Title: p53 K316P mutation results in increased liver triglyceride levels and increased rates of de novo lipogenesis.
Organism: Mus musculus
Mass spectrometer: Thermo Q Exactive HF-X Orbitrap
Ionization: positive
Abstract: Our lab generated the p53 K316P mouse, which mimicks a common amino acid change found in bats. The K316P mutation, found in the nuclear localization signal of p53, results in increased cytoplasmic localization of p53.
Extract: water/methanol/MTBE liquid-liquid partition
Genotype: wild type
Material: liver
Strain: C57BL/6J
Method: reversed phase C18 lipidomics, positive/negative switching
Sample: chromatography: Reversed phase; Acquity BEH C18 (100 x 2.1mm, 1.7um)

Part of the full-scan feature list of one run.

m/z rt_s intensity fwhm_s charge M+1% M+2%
473.345 791 1.3e6 12 - - -
1397.948 793 2.3e7 7 1 84 35
1495.958 793 2.2e7 7 1 91 -
1018.785 793 1.8e7 8 1 83 -
878.723 793 1.3e7 7 1 60 -
1414.976 793 8.4e6 7 1 85 -
453.430 793 6.8e6 7 - - -
339.289 793 5.1e6 9 - - -
708.649 793 4.6e6 5 1 49 -
936.760 793 4.1e6 8 - - -
726.696 793 3.2e6 7 - - -
661.612 793 2.5e6 12 - - -
877.805 793 1.9e6 57 - - -
712.645 794 2.1e7 8 1 49 10
495.441 794 8.8e6 8 1 44 -
593.587 794 6.8e6 5 1 50 -
1419.928 794 6.2e6 7 1 80 -
479.445 794 5.2e6 9 - - -
967.818 794 4.9e6 5 - - -
523.472 794 4.5e6 7 1 32 -
549.488 794 4.4e6 13 - - -
268.264 794 4.2e6 42 - - -
593.457 794 4.2e6 11 - - -
734.666 794 3.7e6 8 - - -
812.611 794 2.9e6 22 - - -
489.429 794 2.7e6 7 - - -
541.425 794 2.3e6 12 - - -
769.632 794 2.3e6 7 - - -
835.604 794 2.2e6 12 - - -
505.425 794 2.1e6 15 - - -
503.409 794 2.1e6 5 - - -
738.660 795 2.2e7 8 1 54 23
467.409 795 1.5e7 9 1 32 -
577.520 795 1.4e7 61 - - -
881.743 795 1.4e7 12 - - -
439.378 795 9.0e6 9 1 29 -
941.803 795 7.3e6 5 - - -
465.394 795 7.1e6 7 - - -
493.426 795 5.9e6 12 1 43 -
583.471 795 3.8e6 11 - - -
1456.994 795 3.8e6 9 - - -
863.707 795 3.7e6 8 - - -
875.790 795 3.3e6 104 - - -
873.464 795 3.2e6 9 - - -
369.352 795 3.2e6 9 - - -
833.472 795 2.5e6 8 - - -
809.584 795 1.5e6 7 - - -
930.754 797 2.6e7 8 1 65 -
1487.936 797 2.3e7 8 1 88 46
491.409 797 1.2e7 7 1 34 -
1537.083 797 6.8e6 7 1 88 53
1169.741 797 6.1e6 8 1 79 -
1509.054 797 5.8e6 5 1 68 -
1431.971 797 4.8e6 7 1 124 -
1502.898 797 2.8e6 7 1 97 -
519.441 798 1.8e7 7 1 37 -
978.760 798 1.3e7 8 - - -
1551.099 798 1.0e7 7 1 86 51
697.517 798 7.2e6 9 1 48 -
1187.747 798 7.1e6 8 1 74 -
872.772 798 4.0e6 93 1 75 -
977.759 799 1.2e7 8 - - -
960.801 799 9.0e6 7 1 60 -
1044.800 799 8.3e6 8 1 54 -
890.781 799 7.5e6 9 1 69 -
955.758 799 6.2e6 9 - - -
710.701 799 5.4e6 7 - - -
799.679 799 5.3e6 7 1 60 -
916.794 799 4.8e6 12 1 77 -
666.675 799 3.9e6 7 - - -
1185.845 799 3.7e6 18 - - -
618.517 799 3.5e6 7 - - -
1203.859 799 1.7e6 24 - - -
939.684 801 2.9e7 11 1 65 -
952.747 801 2.9e7 7 - - -
671.503 801 1.7e7 7 1 47 -
988.834 801 1.6e7 14 1 73 -
989.700 801 1.6e7 5 1 63 -
1002.847 801 1.5e7 11 1 68 -
1202.335 801 1.3e7 5 1 103 104
1518.030 801 7.8e6 7 1 56 -
1038.847 801 7.2e6 5 - - -
1052.863 801 6.7e6 5 1 74 -
517.425 801 5.8e6 8 - - -
821.662 801 3.2e6 8 - - -
900.800 801 2.9e6 57 - - -
973.726 802 2.7e7 7 1 72 -
660.665 802 1.2e7 8 - - -
619.472 802 7.4e6 12 1 36 -
567.441 802 3.0e6 12 - - -
343.295 802 2.8e6 37 - - -
899.790 802 2.2e6 48 - - -
437.362 802 1.6e6 8 - - -
545.457 803 2.6e7 8 1 44 -
889.669 803 2.4e7 5 1 43 26
825.697 803 1.8e7 7 1 61 -
847.679 803 1.7e7 10 1 53 -
854.723 803 1.6e7 8 1 40 18
947.712 803 9.8e6 7 - - -
845.733 803 8.5e6 11 - - -
675.535 803 6.0e6 5 - - -
1526.009 803 5.4e6 5 1 86 -
863.651 803 5.0e6 5 1 68 -
845.665 803 4.0e6 5 - - -
912.803 803 3.0e6 8 - - -
897.695 805 2.8e7 7 1 66 -
938.820 805 1.4e7 15 1 78 -
952.833 805 1.2e7 8 1 84 -
1437.981 805 8.7e6 7 1 92 -
1751.418 805 5.0e6 7 - - -
1494.941 805 4.8e6 14 - - -
549.481 805 4.6e6 7 - - -
833.703 805 4.3e6 16 - - -
581.457 805 4.2e6 8 - - -
1027.852 805 2.4e6 7 - - -
551.632 805 1.6e6 5 - - -
978.849 806 2.9e7 9 1 66 29
936.804 806 1.2e7 9 1 64 -
859.718 806 1.1e7 8 1 66 -
615.499 806 6.4e6 8 - - -
1776.431 806 6.0e6 5 1 93 -
1800.429 806 4.2e6 7 - - -
1523.985 806 2.5e6 14 - - -
909.732 807 6.8e6 5 1 58 -
886.749 807 5.8e6 7 - - -
1826.445 807 5.5e6 7 1 139 95
950.818 807 5.2e6 9 1 70 -
665.515 807 3.1e6 11 - - -
872.682 807 2.4e6 11 - - -
293.226 807 2.0e6 11 - - -
1028.865 809 2.8e7 7 1 71 -
986.815 809 1.2e7 7 1 55 -
1000.832 809 5.8e6 10 1 60 -
985.799 809 4.7e6 7 - - -
311.237 809 4.3e6 11 - - -
523.451 809 3.8e6 5 - - -
261.222 809 3.7e6 10 - - -
752.676 809 2.6e6 12 - - -
975.740 810 2.4e7 7 - - -
999.741 810 1.1e7 10 1 60 -
1503.012 810 8.6e6 19 - - -
779.696 810 4.1e6 7 - - -
1046.820 810 4.0e6 8 - - -
645.488 811 2.9e7 9 1 51 -
973.726 811 2.3e7 5 - - -
830.723 811 2.1e7 7 1 56 19
695.503 811 1.9e7 5 1 53 -
863.691 811 1.6e7 7 1 80 -
977.758 811 1.4e7 5 - - -
1447.963 811 1.3e7 12 1 78 -
1399.965 811 9.9e6 8 1 112 40
989.700 811 6.8e6 5 - - -
778.692 811 5.0e6 11 - - -
1038.848 811 3.5e6 5 - - -
613.484 811 1.8e6 11 - - -
1443.007 813 1.8e7 12 1 102 56
673.519 813 1.1e7 8 1 45 -
533.457 813 4.1e6 7 - - -
1416.991 813 3.4e6 7 - - -
1041.869 813 2.9e6 8 - - -
1277.356 814 2.2e7 7 1 123 84
1276.355 814 1.7e7 7 - - -
240.232 814 6.4e6 61 - - -
839.712 814 4.5e6 11 - - -
1489.952 814 4.3e6 8 1 86 -
807.574 814 3.3e6 8 - - -
1499.991 815 2.7e7 10 1 98 56
585.488 815 1.8e7 8 1 46 -
569.457 815 1.2e7 15 1 46 -
1016.865 815 1.2e7 8 1 71 -
865.730 815 8.7e6 8 - - -
559.472 815 8.4e6 14 1 38 -
543.441 815 4.8e6 16 - - -
296.295 815 3.3e6 28 - - -
1553.117 815 2.7e6 5 - - -
561.488 817 2.0e7 7 1 33 -
967.714 817 1.7e7 8 1 60 -
587.503 817 1.4e7 7 1 31 -
979.774 817 1.2e7 8 1 61 -
1030.877 817 9.9e6 8 1 60 -
889.726 817 8.6e6 8 - - -
911.710 817 5.9e6 5 - - -
915.743 817 4.0e6 5 - - -
609.487 817 3.6e6 5 - - -
805.710 817 3.5e6 9 - - -
699.536 817 2.4e6 5 - - -
340.394 817 2.0e6 7 - - -
439.378 817 2.0e6 10 - - -
1004.863 818 3.0e7 7 1 61 29
1022.818 818 2.9e7 11 1 87 -
962.817 818 1.5e7 8 1 61 -
766.691 818 1.5e7 7 1 56 -
1504.025 818 9.9e6 5 1 72 -
1001.756 818 9.4e6 5 1 69 -
481.462 818 7.7e6 7 - - -
976.830 818 7.5e6 8 1 77 -
519.478 818 7.2e6 5 - - -
885.730 818 6.3e6 10 - - -
910.780 818 5.6e6 7 - - -
493.425 818 5.6e6 5 - - -
961.796 818 5.6e6 7 - - -
641.514 818 3.9e6 11 1 54 -
861.692 818 3.1e6 7 - - -
521.457 820 2.6e7 7 1 39 -
954.761 820 2.3e7 7 - - -
519.441 820 1.5e7 7 - - -
958.786 820 1.2e7 8 1 47 -
991.715 820 8.4e6 18 - - -
467.410 820 7.5e6 7 - - -
551.504 820 5.3e6 10 - - -
1803.449 820 5.0e6 7 1 73 -
902.816 820 3.0e6 67 - - -
955.772 821 2.9e7 5 1 66 20
675.535 821 1.5e7 7 - - -
671.503 821 1.5e7 5 - - -
676.538 821 1.1e7 5 1 32 -
823.680 821 7.8e6 5 - - -
1778.447 821 5.5e6 5 - - -
940.835 822 2.7e7 18 - - -
545.457 822 1.2e7 12 - - -
914.819 822 1.0e7 7 - - -
929.839 822 5.5e6 7 - - -
1723.476 824 8.7e6 12 1 112 -
836.721 824 7.0e6 13 - - -
338.277 824 3.8e6 15 - - -
1749.491 825 1.7e7 7 1 120 75
617.514 825 1.5e7 7 1 57 -
1775.505 825 1.4e7 13 1 145 84
1754.448 825 8.5e6 13 1 158 -
861.733 826 2.3e7 7 1 59 -
1350.373 828 1.5e7 5 1 132 -
218.678 828 1.3e7 12 - - -
1800.511 828 9.6e6 7 - - -
263.237 828 9.3e6 11 - - -
885.734 829 1.3e7 5 - - -
311.237 829 1.2e7 7 - - -
293.226 829 7.0e6 7 - - -
1017.868 829 6.4e6 7 - - -
1825.516 829 5.3e6 5 - - -
641.513 829 4.0e6 14 - - -
941.701 830 2.9e7 9 1 75 -
990.849 830 2.7e7 9 1 70 -
1004.865 830 2.6e7 8 1 59 -
961.802 830 8.0e6 14 - - -
1773.492 830 6.5e6 16 1 144 -
261.222 830 3.5e6 9 - - -
1475.995 832 2.2e7 8 1 73 -
941.835 832 1.8e7 8 - - -
835.718 832 9.5e6 18 - - -
1031.880 832 5.9e6 7 - - -
1805.463 832 4.9e6 8 - - -
1427.997 833 2.8e7 8 1 88 40
954.848 833 2.5e7 7 1 65 25
832.739 833 2.4e7 7 1 65 -
891.685 833 2.4e7 9 1 65 28
1471.037 833 2.0e7 9 1 93 35
1497.056 833 1.5e7 7 1 101 41
673.520 833 1.1e7 7 - - -
806.723 833 8.3e6 8 1 69 -
1445.024 833 7.6e6 7 1 115 -
1090.763 833 5.2e6 10 - - -
268.264 833 4.3e6 15 - - -
841.729 834 2.5e7 5 1 60 20
863.710 834 2.4e7 5 - - -
889.724 834 2.1e7 4 - - -
867.744 834 2.1e7 7 - - -
969.729 834 1.8e7 7 1 58 -
677.550 834 1.4e7 11 1 64 -
1449.983 834 1.2e7 12 - - -
1018.879 834 1.2e7 11 1 71 -
912.796 834 1.1e7 14 1 41 -
1503.012 834 1.0e7 8 1 72 -
1401.981 834 7.6e6 9 1 98 -
959.797 834 6.9e6 8 - - -
1479.011 834 6.7e6 8 - - -
1506.039 834 5.5e6 8 - - -
1469.026 834 3.7e6 7 - - -
1024.832 836 2.0e7 11 1 80 -
585.489 836 1.6e7 5 - - -
964.830 836 1.1e7 7 1 69 -
978.842 836 8.3e6 8 - - -
963.816 836 8.3e6 11 - - -
978.763 836 7.5e6 11 - - -
1032.898 836 7.1e6 8 - - -
559.473 836 6.9e6 7 - - -
1003.773 836 5.7e6 7 - - -
891.739 836 5.5e6 15 - - -
1423.966 836 4.5e6 8 - - -
810.600 836 3.9e6 10 - - -
1006.882 837 2.9e7 8 1 67 -
1801.517 837 1.2e7 7 1 127 77
888.752 837 8.7e6 7 - - -
243.288 837 7.5e6 12 - - -
1827.541 837 6.7e6 7 - - -
1832.496 837 6.6e6 4 1 97 -
613.519 837 5.1e6 8 - - -
337.274 839 1.6e7 35 - - -
269.227 839 1.5e7 8 - - -
1781.467 839 1.1e7 8 - - -
1806.480 839 9.9e6 7 1 144 81
287.237 839 8.1e6 5 - - -
663.454 839 5.0e6 11 - - -
1425.395 840 3.0e7 5 1 100 96
957.793 840 2.5e7 11 1 71 -
589.519 840 1.3e7 10 - - -
960.803 840 1.3e7 10 - - -
981.788 840 7.2e6 10 - - -
794.725 841 1.9e7 4 - - -
521.457 841 1.3e7 8 - - -
768.708 841 1.1e7 5 - - -
1002.842 841 7.4e6 10 - - -
523.473 843 2.6e7 5 - - -
863.750 844 2.1e7 9 1 60 -
1701.491 844 1.6e7 7 1 141 77
1780.545 844 1.6e7 16 - - -
263.237 844 1.3e7 8 - - -
1732.463 844 1.1e7 12 1 114 -
914.825 847 1.5e7 5 - - -
218.676 847 1.2e7 11 - - -
956.865 848 2.5e7 18 1 88 -
1778.528 848 9.9e6 14 1 170 -
992.863 849 1.3e7 7 1 56 -
1804.543 849 6.5e6 7 - - -
1499.413 851 2.7e7 4 1 116 105
911.789 851 2.7e7 10 - - -
597.488 851 2.4e7 12 1 49 -
901.726 851 2.0e7 5 1 62 -
1498.411 851 1.6e7 5 - - -
1758.477 851 1.2e7 14 1 76 -
943.716 851 1.2e7 7 1 72 -
1006.881 851 9.5e6 7 - - -
1431.017 851 9.2e6 8 - - -
969.730 851 7.2e6 7 - - -
1430.012 851 6.4e6 10 - - -
647.503 852 2.2e7 8 1 32 -
714.620 852 1.9e7 6 - - -
979.775 852 8.2e6 10 - - -
495.441 852 7.0e6 11 - - -
1457.028 852 5.7e6 6 - - -
509.457 852 2.5e6 7 - - -
930.844 854 1.2e7 7 - - -
679.566 854 1.1e7 8 1 53 -
1020.895 854 9.7e6 8 1 55 -
1026.847 854 9.1e6 10 1 79 -
844.746 854 8.8e6 8 - - -
808.740 854 8.6e6 10 - - -
1454.007 854 4.7e6 10 - - -
869.761 855 2.4e7 7 - - -
615.535 855 2.2e7 7 1 41 -
959.807 855 2.2e7 11 1 77 -
1051.915 855 2.0e7 7 1 90 -
537.488 855 1.8e7 5 - - -
678.554 855 1.4e7 11 - - -
966.845 855 1.0e7 10 1 76 -
1077.930 855 1.0e7 5 1 67 -
1836.524 855 6.7e6 7 1 103 73
240.232 855 4.9e6 11 - - -
279.093 855 3.2e6 5 - - -
994.880 856 2.7e7 10 1 76 35
1008.897 856 2.4e7 10 1 62 25
613.520 856 1.2e7 5 1 33 -
971.743 856 1.2e7 10 1 63 -
1805.552 856 1.1e7 14 1 108 71
1831.570 856 6.4e6 7 1 131 -
917.756 856 5.6e6 7 - - -
918.760 856 5.6e6 8 - - -
1025.899 858 2.7e7 5 1 69 -
982.881 858 2.7e7 7 1 82 -
981.790 858 1.6e7 10 1 70 39
1784.494 858 1.3e7 10 1 85 70
1810.509 858 8.4e6 8 1 123 -
269.226 858 8.0e6 5 - - -
980.864 858 7.9e6 11 - - -
243.288 858 6.5e6 10 - - -
964.827 858 6.3e6 10 - - -
1090.763 858 6.0e6 11 - - -
758.569 858 5.1e6 8 - - -
1035.913 858 5.0e6 7 - - -
944.772 858 4.7e6 8 - - -
759.723 859 3.0e7 5 - - -
938.816 859 2.9e7 7 1 58 -
677.551 859 2.5e7 11 - - -
962.817 859 1.6e7 11 - - -
1761.497 859 7.6e6 5 - - -
965.832 859 6.2e6 7 - - -
1028.858 859 5.7e6 10 - - -
550.629 859 3.9e6 8 - - -
988.834 859 3.0e6 5 - - -
523.473 860 2.6e7 7 1 31 -
1576.429 860 2.3e7 5 - - -
1783.570 862 1.7e7 8 1 88 -
606.545 862 1.3e7 8 - - -
865.766 863 1.7e7 10 - - -
339.289 863 1.7e7 16 - - -
839.751 864 2.4e7 8 1 80 -
313.274 864 1.5e7 18 - - -
263.237 864 8.7e6 11 - - -
796.739 864 6.8e6 20 - - -
527.483 864 4.4e6 11 - - -
831.742 866 8.8e6 10 - - -
